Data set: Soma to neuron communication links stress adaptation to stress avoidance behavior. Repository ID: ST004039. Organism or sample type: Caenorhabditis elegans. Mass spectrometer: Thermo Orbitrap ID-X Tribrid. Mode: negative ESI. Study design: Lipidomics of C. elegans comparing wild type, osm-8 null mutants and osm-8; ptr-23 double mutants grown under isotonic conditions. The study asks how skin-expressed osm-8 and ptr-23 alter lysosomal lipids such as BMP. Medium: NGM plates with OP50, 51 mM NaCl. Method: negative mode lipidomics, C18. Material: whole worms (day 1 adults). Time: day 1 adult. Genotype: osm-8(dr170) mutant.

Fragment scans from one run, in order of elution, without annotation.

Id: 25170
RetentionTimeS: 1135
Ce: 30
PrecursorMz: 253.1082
data:
  110.035: 16
  209.155: 100

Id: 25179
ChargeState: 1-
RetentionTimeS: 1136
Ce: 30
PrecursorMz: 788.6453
data:
  100.705: 8
  126.221: 8
  205.320: 9
  230.634: 8
  288.292: 100
  370.955: 10
  426.331: 9

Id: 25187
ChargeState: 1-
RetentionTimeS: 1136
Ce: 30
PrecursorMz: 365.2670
data:
  59.014: 12
  163.182: 8
  283.264: 100
  365.270: 14

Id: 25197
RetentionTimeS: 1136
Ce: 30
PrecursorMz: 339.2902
data:
  59.014: 18
  65.017: 15
  339.288: 100

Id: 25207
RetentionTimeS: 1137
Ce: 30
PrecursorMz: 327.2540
data:
  57.995: 27
  59.014: 82
  93.941: 35
  97.890: 28
  210.971: 34
  327.256: 100

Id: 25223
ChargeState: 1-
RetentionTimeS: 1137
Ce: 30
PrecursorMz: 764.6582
data:
  80.344: 31
  87.155: 34
  107.889: 35
  159.085: 100
  237.610: 31
  746.639: 47

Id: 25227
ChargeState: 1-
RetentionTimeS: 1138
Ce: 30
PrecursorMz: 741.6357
data:
  100.934: 25
  281.251: 20
  283.807: 17
  427.962: 18
  525.107: 21
  681.658: 100

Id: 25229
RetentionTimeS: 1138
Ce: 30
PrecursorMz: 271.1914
data:
  59.014: 79
  63.036: 50
  87.009: 61
  183.105: 49
  229.929: 61
  271.194: 100

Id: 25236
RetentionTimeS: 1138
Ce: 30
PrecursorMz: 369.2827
data:
  59.014: 61
  87.010: 19
  185.965: 21
  369.288: 100

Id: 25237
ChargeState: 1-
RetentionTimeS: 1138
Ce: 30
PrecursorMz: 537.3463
data:
  59.014: 100
  61.988: 97
  106.004: 53
  477.328: 82

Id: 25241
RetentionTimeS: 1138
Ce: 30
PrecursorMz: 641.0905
data:
  94.997: 100
  158.975: 48
  166.113: 43
  173.025: 56
  406.440: 43
  523.610: 43
  550.982: 41
  574.578: 43

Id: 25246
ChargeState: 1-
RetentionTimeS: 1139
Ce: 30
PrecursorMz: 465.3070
data:
  59.014: 100
  61.988: 16
  78.072: 8
  121.030: 10
  286.729: 8
  405.288: 33

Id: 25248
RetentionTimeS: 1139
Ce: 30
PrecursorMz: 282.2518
data:
  62.936: 7
  75.894: 6
  92.088: 7
  201.025: 9
  239.836: 6
  282.252: 100

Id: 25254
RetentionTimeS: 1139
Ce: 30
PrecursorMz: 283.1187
data:
  201.026: 100

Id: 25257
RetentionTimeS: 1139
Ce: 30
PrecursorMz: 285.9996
data:
  59.014: 100
  91.775: 18
  171.718: 16

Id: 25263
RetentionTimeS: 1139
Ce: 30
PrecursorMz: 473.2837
data:
  59.014: 41
  130.908: 11
  158.977: 10
  372.893: 9
  473.284: 100

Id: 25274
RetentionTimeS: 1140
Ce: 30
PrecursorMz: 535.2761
data:
  59.014: 100
  61.989: 91
  75.939: 91
  157.001: 85
  191.186: 97
  353.716: 89

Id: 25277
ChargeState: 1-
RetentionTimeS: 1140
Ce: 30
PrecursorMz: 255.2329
data:
  173.046: 1
  255.233: 100

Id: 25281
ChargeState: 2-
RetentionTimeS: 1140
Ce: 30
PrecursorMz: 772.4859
data:
  152.996: 12
  257.961: 3
  303.233: 100
  303.275: 6
  304.236: 15
  305.249: 42
  306.254: 7
  439.228: 13
  441.241: 8
  542.661: 4
  711.669: 19
  712.676: 14
  1160.424: 4

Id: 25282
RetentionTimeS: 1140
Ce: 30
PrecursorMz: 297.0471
data:
  59.014: 41
  215.092: 51
  297.048: 100

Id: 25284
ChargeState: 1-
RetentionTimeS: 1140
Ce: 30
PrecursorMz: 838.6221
data:
  100.934: 100
  133.046: 6
  158.976: 62
  297.155: 7
  424.206: 6
  808.337: 8

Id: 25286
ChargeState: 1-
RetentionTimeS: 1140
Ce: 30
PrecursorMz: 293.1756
data:
  52.029: 27
  56.952: 25
  59.014: 35
  61.988: 27
  101.140: 28
  193.161: 99
  249.186: 60
  293.178: 100

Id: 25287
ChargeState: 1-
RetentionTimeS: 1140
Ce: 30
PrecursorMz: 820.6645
data:
  130.103: 14
  141.017: 100
  191.111: 13
  378.823: 15

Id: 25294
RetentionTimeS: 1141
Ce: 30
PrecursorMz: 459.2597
data:
  59.014: 100
  61.988: 46
  105.062: 43

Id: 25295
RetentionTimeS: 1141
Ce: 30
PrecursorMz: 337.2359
data:
  59.014: 27
  83.051: 22
  163.823: 23
  179.207: 20
  186.212: 23
  255.234: 100
  283.199: 25

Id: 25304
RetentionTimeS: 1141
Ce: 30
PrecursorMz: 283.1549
data:
  201.026: 100
  283.158: 57

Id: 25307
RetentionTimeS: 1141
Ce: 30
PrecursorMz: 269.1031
data:
  68.086: 100
  164.006: 76

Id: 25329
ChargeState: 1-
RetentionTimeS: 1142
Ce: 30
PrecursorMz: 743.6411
data:
  135.929: 76
  177.223: 67
  242.247: 91
  281.250: 100
  625.409: 76

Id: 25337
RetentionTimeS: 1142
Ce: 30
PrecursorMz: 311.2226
data:
  223.207: 100
  311.220: 68

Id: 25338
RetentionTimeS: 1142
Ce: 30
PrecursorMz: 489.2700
data:
  52.939: 38
  59.014: 100
  65.086: 42
  336.719: 41
  406.201: 44

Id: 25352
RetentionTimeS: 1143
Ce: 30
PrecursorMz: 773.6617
data:
  96.132: 8
  113.018: 9
  152.996: 23
  303.232: 100
  304.237: 34
  305.248: 56
  306.252: 15
  307.726: 9
  562.378: 9
  713.686: 11

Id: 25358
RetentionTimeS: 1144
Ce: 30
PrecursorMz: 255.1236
data:
  87.009: 100

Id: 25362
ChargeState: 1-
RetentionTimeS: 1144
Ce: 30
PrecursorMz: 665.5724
data:
  147.570: 86
  198.412: 100
  333.554: 95

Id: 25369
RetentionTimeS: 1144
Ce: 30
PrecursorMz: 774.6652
data:
  153.055: 31
  208.778: 31
  274.793: 29
  303.233: 52
  322.292: 31
  432.692: 31
  715.585: 100

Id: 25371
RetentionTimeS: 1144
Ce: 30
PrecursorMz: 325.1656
data:
  143.910: 85
  173.167: 99
  195.249: 89
  221.019: 85
  281.214: 100
  281.253: 89

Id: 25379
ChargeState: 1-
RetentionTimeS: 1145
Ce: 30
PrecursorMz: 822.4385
data:
  298.161: 100
  318.368: 100
  569.178: 94
  658.631: 92
  739.081: 88

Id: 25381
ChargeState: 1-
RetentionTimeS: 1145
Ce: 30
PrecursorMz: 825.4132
data:
  104.000: 78
  321.780: 81
  487.658: 89
  496.030: 81
  551.696: 100
  555.112: 97
  750.677: 84

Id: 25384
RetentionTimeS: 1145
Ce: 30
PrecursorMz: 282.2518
data:
  61.993: 6
  81.908: 6
  201.026: 8
  282.252: 100

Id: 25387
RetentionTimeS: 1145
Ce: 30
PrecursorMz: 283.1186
data:
  201.025: 100

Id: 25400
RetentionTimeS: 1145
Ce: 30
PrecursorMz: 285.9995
data:
  59.014: 100
  103.893: 17
  154.031: 17
  170.822: 17

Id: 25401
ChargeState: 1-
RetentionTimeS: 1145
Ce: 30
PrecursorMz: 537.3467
data:
  59.014: 100
  100.024: 23
  162.884: 26
  258.042: 27
  477.324: 32

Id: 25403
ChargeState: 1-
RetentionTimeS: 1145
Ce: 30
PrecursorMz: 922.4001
data:
  100.934: 100
  101.934: 8
  148.096: 6
  158.975: 39
  224.754: 5
  283.265: 7
  764.208: 6
  855.687: 6
  857.757: 5

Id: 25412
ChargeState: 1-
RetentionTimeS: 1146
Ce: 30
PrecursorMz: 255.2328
data:
  173.046: 1
  255.233: 100

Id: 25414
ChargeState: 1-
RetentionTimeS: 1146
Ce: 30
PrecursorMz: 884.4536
data:
  121.029: 100
  129.881: 2
  142.893: 3
  711.628: 3

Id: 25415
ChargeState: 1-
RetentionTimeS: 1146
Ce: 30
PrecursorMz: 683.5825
data:
  128.360: 90
  152.103: 89
  232.492: 100
  251.447: 91
  626.589: 90

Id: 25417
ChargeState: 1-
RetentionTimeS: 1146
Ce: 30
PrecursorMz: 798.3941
data:
  111.816: 93
  167.922: 100
  427.391: 100

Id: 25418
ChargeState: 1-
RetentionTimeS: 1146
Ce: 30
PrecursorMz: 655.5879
data:
  74.115: 84
  119.784: 85
  162.555: 89
  176.332: 100
  188.788: 84
  440.888: 88
  619.813: 88

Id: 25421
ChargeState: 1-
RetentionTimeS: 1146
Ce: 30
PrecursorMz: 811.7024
data:
  107.403: 87
  111.742: 100
  136.471: 86
  387.614: 83

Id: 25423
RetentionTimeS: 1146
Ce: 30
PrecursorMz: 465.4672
data:
  56.035: 6
  59.014: 100
  61.988: 21
  405.286: 32
  465.471: 32

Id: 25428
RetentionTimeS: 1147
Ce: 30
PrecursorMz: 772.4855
data:
  121.030: 9
  152.996: 21
  203.253: 8
  253.900: 7
  301.221: 8
  303.233: 100
  304.237: 19
  305.249: 48
  306.251: 12
  392.453: 9
  547.576: 9
  599.056: 10
  711.674: 12

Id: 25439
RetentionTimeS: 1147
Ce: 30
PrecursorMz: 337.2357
data:
  159.016: 17
  184.229: 15
  236.842: 17
  255.201: 23
  255.232: 100

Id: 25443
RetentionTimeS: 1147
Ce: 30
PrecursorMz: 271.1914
data:
  97.066: 69
  183.104: 77
  198.934: 71
  211.919: 72
  238.052: 64
  271.194: 100

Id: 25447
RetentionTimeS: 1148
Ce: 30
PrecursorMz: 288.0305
data:
  59.014: 100
  185.963: 4
  203.973: 11
  204.974: 1
  227.973: 15
  228.980: 5
  233.166: 1
  251.191: 1

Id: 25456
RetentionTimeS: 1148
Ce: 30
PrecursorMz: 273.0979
data:
  54.905: 26
  59.014: 100
  87.009: 33
  213.078: 96
  273.100: 57

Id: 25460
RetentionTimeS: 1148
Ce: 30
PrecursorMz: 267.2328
data:
  252.117: 9
  267.233: 100

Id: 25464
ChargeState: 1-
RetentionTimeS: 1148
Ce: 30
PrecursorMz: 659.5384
data:
  102.973: 100
  137.677: 90
  152.010: 93
  158.440: 92
  472.805: 99

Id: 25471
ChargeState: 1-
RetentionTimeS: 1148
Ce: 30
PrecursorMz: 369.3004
data:
  53.925: 27
  59.014: 100
  62.917: 31
  124.981: 32
  257.315: 33
  297.245: 33
  318.253: 36

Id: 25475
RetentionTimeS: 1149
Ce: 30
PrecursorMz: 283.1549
data:
  201.025: 100
  283.158: 78

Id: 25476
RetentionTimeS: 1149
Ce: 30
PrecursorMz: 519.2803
data:
  59.014: 100
  75.098: 48
  312.311: 44
  324.048: 49

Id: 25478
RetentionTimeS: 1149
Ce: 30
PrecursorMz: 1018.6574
data:
  255.233: 100
  269.249: 59
  270.253: 33
  301.218: 54
  302.222: 57
  425.911: 27
  538.178: 25

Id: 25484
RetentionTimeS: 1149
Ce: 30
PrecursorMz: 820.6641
data:
  141.017: 100
  420.496: 6
  447.100: 7
  654.626: 7

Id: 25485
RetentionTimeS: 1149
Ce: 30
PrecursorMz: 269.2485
data:
  91.025: 13
  269.250: 100

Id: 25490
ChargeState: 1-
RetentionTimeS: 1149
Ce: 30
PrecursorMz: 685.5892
data:
  86.756: 87
  143.347: 90
  220.695: 82
  351.403: 75
  503.460: 100

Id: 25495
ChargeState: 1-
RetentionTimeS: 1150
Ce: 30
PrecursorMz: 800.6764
data:
  97.879: 9
  121.029: 100
  183.167: 9
  515.905: 9
  552.970: 9
  678.640: 84

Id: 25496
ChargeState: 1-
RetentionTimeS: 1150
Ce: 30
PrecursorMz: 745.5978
data:
  97.858: 12
  121.029: 100
  155.972: 11
  710.666: 21

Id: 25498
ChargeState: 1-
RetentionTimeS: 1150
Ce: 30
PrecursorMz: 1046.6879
data:
  279.234: 95
  283.264: 57
  663.838: 37
  964.774: 100

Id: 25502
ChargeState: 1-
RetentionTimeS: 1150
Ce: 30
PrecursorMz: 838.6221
data:
  100.933: 100
  158.975: 80
  189.883: 5
  452.018: 6

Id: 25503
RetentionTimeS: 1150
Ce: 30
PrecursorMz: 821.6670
data:
  111.595: 18
  141.017: 100
  544.819: 19

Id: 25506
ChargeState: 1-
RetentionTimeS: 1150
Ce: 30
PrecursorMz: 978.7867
data:
  168.166: 18
  189.198: 22
  279.233: 100
  978.784: 42

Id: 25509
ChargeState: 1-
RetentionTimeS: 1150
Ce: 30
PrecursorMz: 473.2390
data:
  59.014: 100
  87.009: 29
  227.089: 22
  255.131: 31

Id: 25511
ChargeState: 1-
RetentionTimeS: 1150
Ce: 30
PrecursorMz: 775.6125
data:
  85.955: 19
  87.947: 16
  234.190: 18
  318.194: 22
  593.413: 18
  715.586: 100
  716.593: 26

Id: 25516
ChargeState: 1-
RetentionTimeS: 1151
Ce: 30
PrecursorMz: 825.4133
data:
  112.986: 100
  134.136: 35
  135.877: 40
  145.051: 41
  156.891: 35
  203.148: 35

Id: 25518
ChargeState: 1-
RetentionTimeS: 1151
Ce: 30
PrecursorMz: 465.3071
data:
  59.014: 100
  61.988: 15
  157.067: 8
  217.834: 9
  229.737: 8
  405.283: 46

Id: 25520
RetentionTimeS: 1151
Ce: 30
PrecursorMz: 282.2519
data:
  96.093: 5
  117.003: 6
  201.026: 11
  201.160: 6
  220.801: 6
  282.252: 100
